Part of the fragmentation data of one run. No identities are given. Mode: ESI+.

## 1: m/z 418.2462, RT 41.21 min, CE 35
mz	rel_int
256.038	2
312.987	3
351.055	3
363.142	1
365.174	100
382.103	3
383.045	10
400.171	7
400.852	5
409.120	3

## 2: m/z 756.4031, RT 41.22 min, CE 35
mz	rel_int
235.008	6
278.966	6
323.083	4
367.061	5
499.047	9
541.066	100
667.147	3
702.088	1
702.894	12

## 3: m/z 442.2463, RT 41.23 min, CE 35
mz	rel_int
146.972	17
204.052	20
205.064	100
206.091	8
219.059	3
220.167	2
221.204	2
223.134	2
276.303	1
277.152	8
278.136	4
279.196	1
295.214	29
296.226	28
297.298	3
321.254	1
423.249	12
424.220	24
425.370	10

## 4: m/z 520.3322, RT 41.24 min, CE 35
mz	rel_int
265.049	1
309.218	1
353.122	1
397.203	1
415.242	1
459.312	1
485.238	1
503.219	100

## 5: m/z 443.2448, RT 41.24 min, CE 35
mz	rel_int
146.993	15
148.024	3
205.059	100
206.096	32
207.157	1
221.078	4
222.173	2
277.167	2
278.185	1
279.232	4
280.266	2
297.159	29
298.306	14
323.206	1
425.276	26
426.328	25

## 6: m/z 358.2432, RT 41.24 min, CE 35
mz	rel_int
147.050	1
341.208	100

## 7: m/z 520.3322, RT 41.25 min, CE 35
mz	rel_int
310.025	1
416.349	1
460.315	1
486.176	2
503.703	29
504.319	100

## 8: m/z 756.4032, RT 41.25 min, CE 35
mz	rel_int
234.943	5
278.892	8
322.938	5
367.168	4
410.871	2
499.027	8
540.509	8
541.114	100
667.124	3
702.915	13
738.155	2

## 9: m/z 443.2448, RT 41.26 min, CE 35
mz	rel_int
146.973	16
148.044	6
157.142	1
205.076	100
206.080	57
221.134	5
222.197	4
277.124	2
278.182	1
279.126	4
280.307	3
297.225	27
298.228	24
322.284	1
323.245	1
324.217	1
425.249	13
426.273	48

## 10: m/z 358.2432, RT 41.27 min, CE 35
mz	rel_int
341.109	100

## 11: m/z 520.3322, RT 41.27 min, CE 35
mz	rel_int
416.272	1
460.304	1
486.151	1
504.150	100

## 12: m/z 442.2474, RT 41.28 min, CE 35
mz	rel_int
147.051	19
204.090	32
205.013	100
206.077	5
207.144	1
219.211	1
220.143	1
221.154	5
277.254	3
278.244	4
279.205	2
295.302	9
296.243	34
297.294	7
321.172	1
322.245	2
423.354	4
424.252	30
425.405	21

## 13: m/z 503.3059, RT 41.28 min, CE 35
mz	rel_int
161.163	3
175.013	18
177.107	100
179.099	3
187.997	2
201.110	5
204.976	2
215.073	1
218.978	10
221.049	71
223.101	10
239.135	7
265.153	38
267.196	7
283.218	20
307.051	3
309.183	40
327.231	15
344.904	2
349.095	4
353.003	39
353.825	6
371.310	23
372.991	2
387.233	3
397.143	29
415.182	79
437.757	2
440.932	9
443.438	4
455.203	4
459.261	76
467.219	8
483.181	3
485.304	48
493.823	3

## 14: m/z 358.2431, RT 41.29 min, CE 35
mz	rel_int
341.096	100

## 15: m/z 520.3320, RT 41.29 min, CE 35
mz	rel_int
460.375	1
486.272	1
504.134	100

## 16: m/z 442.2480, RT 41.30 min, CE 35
mz	rel_int
146.932	22
157.120	1
204.096	34
205.099	100
206.148	3
220.158	2
221.175	5
276.239	1
277.240	2
278.202	3
279.291	2
295.221	9
296.217	38
297.295	8
321.269	1
322.233	2
423.250	3
424.336	33
425.329	18

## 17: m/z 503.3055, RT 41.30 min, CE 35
mz	rel_int
160.809	3
175.173	11
177.066	100
179.087	2
204.861	2
209.084	3
219.178	13
221.051	51
223.193	6
239.197	12
245.057	2
262.956	4
265.121	58
267.017	3
283.212	17
309.248	52
311.216	3
323.174	3
326.771	2
327.385	14
341.287	4
351.224	3
353.129	24
371.182	18
397.176	32
415.192	70
415.812	3
422.263	5
441.232	14
441.939	2
443.368	3
446.947	3
455.264	3
459.288	90
485.255	50
494.002	5

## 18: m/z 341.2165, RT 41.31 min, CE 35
mz	rel_int
102.932	11
133.057	12
147.081	26
177.018	9
190.978	2
207.069	100
221.051	3
234.788	2
253.143	7
264.869	2
297.106	5
304.916	3
305.989	2
323.045	2

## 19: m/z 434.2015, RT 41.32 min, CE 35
mz	rel_int
164.818	19
188.986	17
217.075	12
221.162	29
250.900	86
253.301	71
255.305	23
272.222	29
284.218	37
285.108	15
294.852	100
302.218	38
312.154	19
316.871	27
343.987	53
390.048	27
391.171	68
398.301	33
402.141	29
406.369	17
407.058	16
416.249	33
417.293	45

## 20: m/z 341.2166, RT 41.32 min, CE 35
mz	rel_int
102.924	12
133.032	13
146.994	25
177.049	10
190.907	4
206.999	100
221.097	4
234.831	2
253.140	6
265.066	2
297.110	5
304.847	2
305.987	2
322.950	3

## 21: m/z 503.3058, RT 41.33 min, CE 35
mz	rel_int
168.185	1
175.090	17
176.947	100
178.885	2
219.031	9
221.003	83
223.012	5
237.216	1
239.233	9
263.057	3
265.046	60
267.207	2
283.217	11
309.143	34
311.139	7
317.036	3
327.198	17
347.311	3
353.098	32
355.158	1
371.186	25
373.085	2
383.387	2
385.393	2
397.082	29
414.757	14
415.362	46
441.055	7
442.903	13
455.078	3
459.212	98
467.179	4
475.266	1
485.306	38
486.225	3
489.592	1

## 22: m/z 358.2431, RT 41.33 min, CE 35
mz	rel_int
342.289	100

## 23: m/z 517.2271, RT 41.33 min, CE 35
mz	rel_int
173.202	2
183.110	1
191.171	2
206.798	2
265.214	2
295.075	3
317.272	2
334.723	1
337.113	2
342.925	2
355.200	15
365.022	1
371.097	1
372.074	2
385.217	100
386.229	1
403.179	2
407.186	2
419.236	1
450.945	3
457.116	2
467.200	1
471.318	4
473.299	8
480.793	2
499.163	32
508.437	2

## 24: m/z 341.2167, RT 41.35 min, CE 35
mz	rel_int
102.917	20
132.946	22
146.971	42
177.038	16
190.835	4
207.040	100
209.086	1
221.114	5
234.905	3
253.143	14
265.071	2
297.252	8
304.867	4
305.799	3
309.138	2
322.934	3

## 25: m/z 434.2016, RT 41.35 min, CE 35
mz	rel_int
127.014	6
132.993	17
144.951	9
147.046	5
150.117	10
154.977	3
162.965	11
164.973	4
168.902	3
171.124	9
172.971	3
182.934	2
189.110	24
201.091	29
206.991	10
210.981	2
219.057	20
223.048	6
229.175	3
231.120	6
236.954	12
240.897	12
248.842	4
254.769	77
256.958	2
258.120	25
258.898	63
266.919	5
271.194	2
277.245	4
284.882	100
294.167	13
295.015	96
302.039	11
379.983	2
415.889	10

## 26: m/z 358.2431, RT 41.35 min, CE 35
mz	rel_int
340.579	9
341.461	15
342.195	100

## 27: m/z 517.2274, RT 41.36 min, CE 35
mz	rel_int
205.237	1
223.159	8
224.004	1
244.986	1
349.039	3
353.341	2
355.396	7
365.151	2
371.397	1
385.225	100
391.222	1
392.202	2
457.444	1
473.436	4
481.268	2
498.564	4
499.347	13
500.512	3

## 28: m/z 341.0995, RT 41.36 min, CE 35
mz	rel_int
103.015	17
133.090	19
147.082	35
175.037	2
177.086	14
190.954	3
207.032	100
209.171	2
221.154	5
230.927	2
234.918	4
253.207	11
265.117	3
287.001	1
297.226	6
304.808	6
305.885	1
322.393	1
323.096	3

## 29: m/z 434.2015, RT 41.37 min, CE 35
mz	rel_int
126.963	6
132.988	19
144.995	7
147.046	7
150.093	8
162.989	6
164.952	2
169.058	2
171.027	8
172.995	3
176.997	2
189.011	25
194.979	1
201.028	22
204.855	2
207.079	10
219.007	25
223.058	5
229.018	1
231.079	6
236.948	6
240.898	16
248.874	3
254.804	86
258.054	16
258.880	61
276.892	8
284.882	100
293.239	4
295.137	100
302.086	11
380.034	3
380.968	2
398.486	2
416.199	14
416.933	6

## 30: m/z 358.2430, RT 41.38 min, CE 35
mz	rel_int
340.556	14
341.476	23
342.208	100

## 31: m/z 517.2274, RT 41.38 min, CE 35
mz	rel_int
205.158	5
223.203	5
307.183	1
337.199	1
347.139	1
348.157	2
355.178	7
365.048	4
385.126	100
441.033	1
445.214	1
453.313	4
473.114	2
485.226	1
487.097	2
499.246	21
500.014	1

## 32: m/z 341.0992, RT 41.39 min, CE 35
mz	rel_int
102.984	29
133.102	27
146.987	56
175.052	1
177.037	22
191.061	4
207.005	100
209.127	2
221.015	10
230.886	2
234.859	6
253.087	17
264.980	5
297.090	11
304.864	8
306.022	2
309.092	2
322.391	2
323.105	4

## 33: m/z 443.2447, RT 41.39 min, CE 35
mz	rel_int
147.013	14
147.952	13
149.028	7
157.137	1
205.063	71
206.074	100
207.112	61
208.127	1
221.144	3
222.068	5
223.079	3
253.073	1
278.284	3
279.228	5
280.232	3
281.298	5
297.215	16
298.234	26
299.252	32
425.488	2
426.738	11
427.356	80

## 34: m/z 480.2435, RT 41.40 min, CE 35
mz	rel_int
151.138	7
155.189	2
171.148	2
211.249	4
230.144	3
242.935	2
265.278	3
301.157	100
305.023	2
311.239	3
313.198	3
316.040	3
317.161	7
318.130	14
321.118	2
330.670	23
339.062	2
340.990	2
348.273	8
366.841	2
403.174	2
407.425	2
416.306	2
419.289	7
421.267	2
423.334	12
426.911	2
430.914	5
433.377	4
434.448	2
437.335	5
443.922	4
452.337	3
455.652	4
462.025	31
463.161	6

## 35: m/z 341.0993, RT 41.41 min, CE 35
mz	rel_int
102.944	23
132.976	24
146.958	49
177.037	17
191.058	5
207.092	100
209.181	2
221.014	7
235.182	2
248.892	1
253.135	13
265.113	4
297.149	10
305.006	4
309.215	1
323.159	4

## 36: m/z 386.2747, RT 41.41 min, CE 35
mz	rel_int
132.977	4
147.084	7
176.998	4
206.048	2
220.770	3
223.160	5
224.155	4
297.111	1
314.339	5
322.945	1
340.665	36
341.310	100

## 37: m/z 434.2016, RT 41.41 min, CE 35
mz	rel_int
147.142	1
150.162	3
187.123	4
205.099	1
219.843	1
227.224	2
257.229	1
271.030	4
295.221	1
302.830	1
305.359	1
313.282	1
334.862	3
349.252	7
359.233	2
375.257	2
377.398	1
389.217	3
391.224	100
392.352	2
404.293	5
407.274	3
417.200	12

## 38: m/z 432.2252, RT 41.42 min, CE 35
mz	rel_int
222.284	18
236.880	11
281.997	25
299.879	12
328.091	15
360.056	7
386.381	14
387.443	25
396.723	24
404.277	31
414.075	100
415.286	9
417.865	47

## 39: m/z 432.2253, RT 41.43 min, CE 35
mz	rel_int
152.982	16
204.171	13
372.290	28
395.176	23
396.261	33
403.381	26
405.255	23
413.473	100
414.263	10
415.336	16
417.324	14
418.177	43

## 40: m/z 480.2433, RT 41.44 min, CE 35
mz	rel_int
151.093	15
168.978	7
177.155	2
179.049	2
196.932	4
218.891	2
228.982	2
232.060	3
264.842	5
294.861	9
299.868	3
301.149	100
304.227	4
312.120	4
317.155	10
318.164	21
331.305	2
348.171	5
349.277	3
354.338	2
356.423	2
358.224	3
366.396	2
398.666	6
408.500	2
414.155	7
420.294	4
423.332	3
426.350	3
441.070	3
461.989	15
462.714	6
463.473	4
465.109	2
470.689	3
471.358	4

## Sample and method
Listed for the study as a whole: Petroselinum crispum, blank sample
Acquired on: LTQ-FT (Thermo Fisher Scientific)
Run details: treatment: greenhouse grown, 15N labeled; tissue: shoot; organism: Petroselinum crispum; cultivar: Paramount
Project: LC-MS analysis of parsley
